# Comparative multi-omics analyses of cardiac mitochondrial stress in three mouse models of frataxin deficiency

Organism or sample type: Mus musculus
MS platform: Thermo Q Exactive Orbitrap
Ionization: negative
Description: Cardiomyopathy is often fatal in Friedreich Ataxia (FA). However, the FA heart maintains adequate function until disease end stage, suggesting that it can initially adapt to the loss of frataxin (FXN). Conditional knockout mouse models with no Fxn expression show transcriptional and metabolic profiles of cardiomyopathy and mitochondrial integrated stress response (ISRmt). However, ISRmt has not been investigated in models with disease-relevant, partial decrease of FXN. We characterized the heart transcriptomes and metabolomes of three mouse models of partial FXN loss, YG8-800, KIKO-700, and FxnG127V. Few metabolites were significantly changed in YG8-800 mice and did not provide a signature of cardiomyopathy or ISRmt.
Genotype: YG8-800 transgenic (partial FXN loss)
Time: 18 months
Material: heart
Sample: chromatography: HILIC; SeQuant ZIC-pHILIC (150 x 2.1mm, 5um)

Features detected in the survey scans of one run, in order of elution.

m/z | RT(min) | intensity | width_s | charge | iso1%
220.913 | 0.18 | 4.2e4 | 60 | - | -
114.936 | 0.20 | 1.7e5 | 106 | - | -
149.988 | 0.29 | 8.1e4 | 24 | - | -
127.004 | 0.42 | 7.6e4 | 602 | - | -
149.947 | 0.73 | 2.6e4 | 19 | - | -
142.998 | 0.73 | 2.5e4 | 95 | - | -
151.009 | 0.76 | 2.5e4 | 40 | - | -
109.000 | 0.82 | 5.5e4 | 28 | - | -
108.975 | 0.85 | 2.1e4 | 15 | - | -
134.897 | 0.91 | 3.3e4 | 9 | - | -
151.008 | 0.96 | 2.7e4 | 56 | - | -
109.034 | 1.02 | 2.6e4 | 28 | - | -
149.988 | 1.18 | 8.2e4 | 69 | - | -
109.000 | 1.20 | 6.4e4 | 38 | - | -
150.044 | 1.32 | 2.5e4 | 9 | - | -
188.939 | 1.34 | 3.2e4 | 99 | - | -
162.960 | 1.36 | 2.9e4 | 82 | - | -
150.042 | 1.38 | 3.6e4 | 51 | - | -
109.034 | 1.38 | 2.4e4 | 51 | - | -
222.937 | 1.43 | 5.2e4 | 76 | - | -
182.989 | 1.45 | 3.3e4 | 121 | - | -
224.013 | 1.45 | 2.1e4 | 110 | - | -
286.974 | 1.47 | 2.2e4 | 89 | - | -
262.929 | 1.54 | 3.0e4 | 70 | - | -
109.001 | 1.59 | 5.7e4 | 14 | - | -
149.988 | 1.61 | 8.3e4 | 26 | - | -
92.928 | 1.61 | 6.2e4 | 71 | - | -
118.969 | 1.61 | 5.0e4 | 69 | - | -
151.008 | 1.61 | 2.7e4 | 98 | - | -
116.972 | 1.63 | 1.5e5 | 80 | - | -
223.020 | 1.63 | 2.6e4 | 104 | - | -
180.926 | 1.65 | 4.4e4 | 88 | - | -
156.965 | 1.65 | 4.0e4 | 102 | - | -
220.944 | 1.65 | 2.1e4 | 55 | - | -
94.925 | 1.68 | 4.5e4 | 74 | - | -
204.970 | 1.72 | 7.4e4 | 104 | - | -
270.942 | 1.74 | 3.2e4 | 71 | - | -
198.892 | 1.74 | 2.1e4 | 76 | - | -
109.001 | 1.77 | 6.0e4 | 22 | - | -
177.048 | 1.81 | 2.2e4 | 115 | - | -
151.010 | 1.81 | 2.1e4 | 29 | - | -
462.963 | 1.83 | 2.9e4 | 7 | - | -
412.966 | 1.85 | 1.9e5 | 9 | 1 | 9
368.976 | 1.85 | 8.0e4 | 9 | - | -
150.002 | 1.85 | 6.7e4 | 5 | - | -
437.240 | 1.85 | 6.2e4 | 9 | 1 | 27
410.221 | 1.85 | 5.4e4 | 10 | - | -
474.967 | 1.85 | 3.2e4 | 9 | - | -
109.035 | 1.85 | 2.2e4 | 18 | - | -
362.970 | 1.88 | 9.3e4 | 9 | - | -
313.078 | 1.88 | 7.9e4 | 19 | - | -
325.184 | 1.88 | 4.9e4 | 13 | - | -
318.980 | 1.88 | 4.6e4 | 9 | - | -
390.240 | 1.88 | 2.5e4 | 10 | - | -
168.005 | 1.88 | 2.4e4 | 14 | - | -
365.164 | 1.88 | 2.2e4 | 9 | - | -
640.400 | 1.88 | 2.2e4 | 5 | - | -
311.169 | 1.90 | 2.4e5 | 12 | 1 | 19
205.160 | 1.90 | 4.1e4 | 15 | - | -
246.981 | 1.90 | 3.9e4 | 84 | - | -
473.218 | 1.90 | 3.4e4 | 18 | - | -
421.155 | 1.90 | 2.2e4 | 9 | - | -
285.117 | 1.90 | 2.1e4 | 7 | - | -
312.973 | 1.92 | 7.9e4 | 8 | - | -
268.983 | 1.92 | 6.3e4 | 8 | - | -
445.200 | 1.92 | 5.8e4 | 12 | - | -
295.155 | 1.92 | 5.4e4 | 25 | - | -
175.072 | 1.92 | 5.0e4 | 16 | - | -
240.059 | 1.92 | 2.5e4 | 18 | - | -
579.256 | 1.92 | 2.4e4 | 8 | - | -
249.149 | 1.92 | 2.1e4 | 8 | - | -
445.281 | 1.94 | 8.4e4 | 20 | - | -
149.989 | 1.94 | 7.9e4 | 36 | - | -
445.186 | 1.94 | 7.8e4 | 13 | 1 | 27
167.837 | 1.94 | 3.8e4 | 14 | - | -
169.834 | 1.94 | 3.8e4 | 18 | - | -
527.261 | 1.94 | 2.2e4 | 9 | - | -
239.060 | 1.96 | 1.9e5 | 24 | - | -
283.110 | 1.96 | 5.2e4 | 10 | - | -
279.127 | 1.96 | 2.9e4 | 5 | - | -
241.057 | 1.96 | 2.1e4 | 17 | - | -
211.134 | 1.98 | 1.3e5 | 11 | - | -
225.008 | 1.98 | 2.8e4 | 8 | - | -
369.051 | 2.01 | 5.5e4 | 10 | - | -
443.265 | 2.01 | 3.1e4 | 11 | - | -
339.217 | 2.01 | 2.8e4 | 10 | - | -
303.233 | 2.01 | 2.7e4 | 11 | - | -
569.235 | 2.01 | 2.2e4 | 10 | - | -
446.284 | 2.01 | 2.2e4 | 11 | - | -
279.233 | 2.03 | 2.9e5 | 13 | 1 | 21
346.260 | 2.03 | 1.8e5 | 13 | 1 | 24
277.217 | 2.03 | 9.8e4 | 11 | - | -
287.078 | 2.03 | 6.7e4 | 10 | - | -
472.219 | 2.03 | 6.3e4 | 9 | - | -
282.252 | 2.03 | 5.1e4 | 11 | - | -
341.233 | 2.03 | 4.4e4 | 22 | - | -
223.028 | 2.03 | 4.0e4 | 31 | - | -
191.108 | 2.03 | 3.6e4 | 16 | - | -
299.150 | 2.03 | 3.4e4 | 21 | - | -
369.166 | 2.03 | 3.1e4 | 10 | - | -
271.192 | 2.03 | 2.6e4 | 12 | - | -
131.045 | 2.03 | 2.4e4 | 80 | - | -
209.085 | 2.05 | 2.8e5 | 7 | - | -
588.231 | 2.05 | 5.7e4 | 5 | - | -
317.211 | 2.05 | 4.1e4 | 14 | - | -
553.240 | 2.05 | 3.9e4 | 17 | - | -
343.176 | 2.05 | 3.6e4 | 13 | - | -
211.098 | 2.05 | 3.1e4 | 7 | - | -
343.228 | 2.05 | 2.8e4 | 7 | - | -
101.002 | 2.07 | 1.8e5 | 7 | - | -
251.201 | 2.07 | 1.2e5 | 11 | - | -
461.276 | 2.07 | 8.5e4 | 11 | - | -
103.976 | 2.07 | 5.3e4 | 6 | - | -
359.222 | 2.07 | 3.9e4 | 7 | - | -
359.171 | 2.07 | 3.5e4 | 11 | - | -
401.254 | 2.07 | 3.5e4 | 16 | - | -
321.243 | 2.07 | 3.1e4 | 6 | - | -
319.176 | 2.07 | 3.1e4 | 7 | - | -
447.134 | 2.09 | 1.6e5 | 12 | 1 | 37
319.228 | 2.09 | 1.5e5 | 13 | 1 | 20
365.001 | 2.09 | 7.8e4 | 7 | - | -
291.197 | 2.09 | 7.6e4 | 14 | - | -
231.124 | 2.09 | 7.3e4 | 10 | - | -
244.101 | 2.09 | 4.8e4 | 7 | - | -
673.125 | 2.09 | 4.6e4 | 5 | - | -
417.249 | 2.09 | 4.5e4 | 24 | - | -
106.744 | 2.09 | 4.0e4 | 5 | - | -
225.113 | 2.09 | 3.8e4 | 16 | - | -
331.176 | 2.09 | 3.3e4 | 6 | - | -
168.457 | 2.09 | 2.5e4 | 6 | - | -
294.982 | 2.11 | 2.2e5 | 7 | - | -
165.041 | 2.11 | 1.6e5 | 16 | - | -
297.956 | 2.11 | 1.4e5 | 7 | - | -
305.161 | 2.11 | 1.2e5 | 10 | - | -
373.242 | 2.11 | 1.1e5 | 12 | - | -
287.150 | 2.11 | 1.1e5 | 11 | - | -
459.260 | 2.11 | 7.6e4 | 21 | - | -
225.062 | 2.11 | 7.3e4 | 13 | - | -
427.233 | 2.11 | 4.4e4 | 12 | - | -
277.181 | 2.12 | 1.5e5 | 12 | - | -
414.213 | 2.12 | 1.1e5 | 13 | - | -
249.186 | 2.12 | 8.9e4 | 11 | - | -
277.145 | 2.12 | 7.8e4 | 11 | - | -
403.270 | 2.12 | 6.6e4 | 12 | - | -
339.254 | 2.12 | 6.5e4 | 16 | - | -
170.046 | 2.12 | 5.0e4 | 474 | - | -
327.181 | 2.12 | 3.9e4 | 14 | - | -
335.223 | 2.14 | 1.5e5 | 18 | - | -
463.291 | 2.14 | 1.4e5 | 13 | 1 | 34
236.096 | 2.14 | 1.1e5 | 7 | - | -
355.213 | 2.14 | 9.7e4 | 14 | - | -
337.238 | 2.14 | 8.7e4 | 13 | - | -
255.197 | 2.14 | 8.3e4 | 11 | - | -
155.071 | 2.14 | 7.6e4 | 12 | - | -
233.046 | 2.14 | 7.4e4 | 7 | - | -
377.233 | 2.14 | 7.1e4 | 15 | - | -
169.050 | 2.14 | 6.9e4 | 6 | - | -
371.226 | 2.14 | 5.6e4 | 12 | - | -
567.256 | 2.14 | 4.9e4 | 17 | - | -
341.161 | 2.14 | 4.5e4 | 8 | - | -
245.139 | 2.14 | 3.8e4 | 27 | - | -
293.143 | 2.14 | 3.6e4 | 6 | - | -
247.170 | 2.14 | 3.4e4 | 12 | - | -
192.067 | 2.14 | 3.0e4 | 6 | - | -
213.066 | 2.14 | 2.8e4 | 7 | - | -
223.170 | 2.16 | 2.2e5 | 11 | 1 | 16
213.186 | 2.16 | 1.5e5 | 12 | - | -
307.191 | 2.16 | 1.4e5 | 13 | - | -
387.221 | 2.16 | 1.2e5 | 15 | 1 | 35
165.056 | 2.16 | 1.0e5 | 8 | - | -
237.186 | 2.16 | 7.0e4 | 13 | - | -
281.212 | 2.16 | 6.0e4 | 14 | - | -
283.228 | 2.16 | 5.9e4 | 17 | - | -
265.181 | 2.16 | 5.9e4 | 13 | - | -
291.145 | 2.16 | 5.9e4 | 8 | - | -
379.249 | 2.16 | 5.7e4 | 25 | - | -
362.172 | 2.16 | 4.4e4 | 11 | - | -
223.134 | 2.16 | 4.4e4 | 8 | - | -
344.135 | 2.16 | 3.8e4 | 10 | - | -
331.204 | 2.16 | 3.7e4 | 6 | - | -
439.246 | 2.16 | 3.6e4 | 10 | - | -
241.145 | 2.16 | 3.6e4 | 22 | - | -
190.026 | 2.16 | 3.6e4 | 57 | - | -
255.124 | 2.16 | 3.3e4 | 13 | - | -
415.233 | 2.16 | 3.2e4 | 12 | - | -
361.238 | 2.16 | 3.2e4 | 14 | - | -
160.077 | 2.16 | 2.6e4 | 57 | - | -
321.170 | 2.16 | 2.5e4 | 10 | - | -
303.145 | 2.16 | 2.4e4 | 7 | - | -
583.360 | 2.16 | 2.2e4 | 17 | - | -
257.139 | 2.16 | 2.1e4 | 13 | - | -
185.118 | 2.19 | 1.4e5 | 8 | - | -
221.155 | 2.19 | 5.5e4 | 11 | - | -
309.171 | 2.19 | 4.9e4 | 20 | - | -
595.250 | 2.19 | 4.3e4 | 13 | - | -
375.218 | 2.19 | 4.2e4 | 13 | - | -
229.181 | 2.19 | 3.6e4 | 8 | - | -
273.134 | 2.19 | 3.2e4 | 10 | - | -
317.160 | 2.19 | 3.1e4 | 10 | - | -
349.215 | 2.19 | 2.9e4 | 9 | - | -
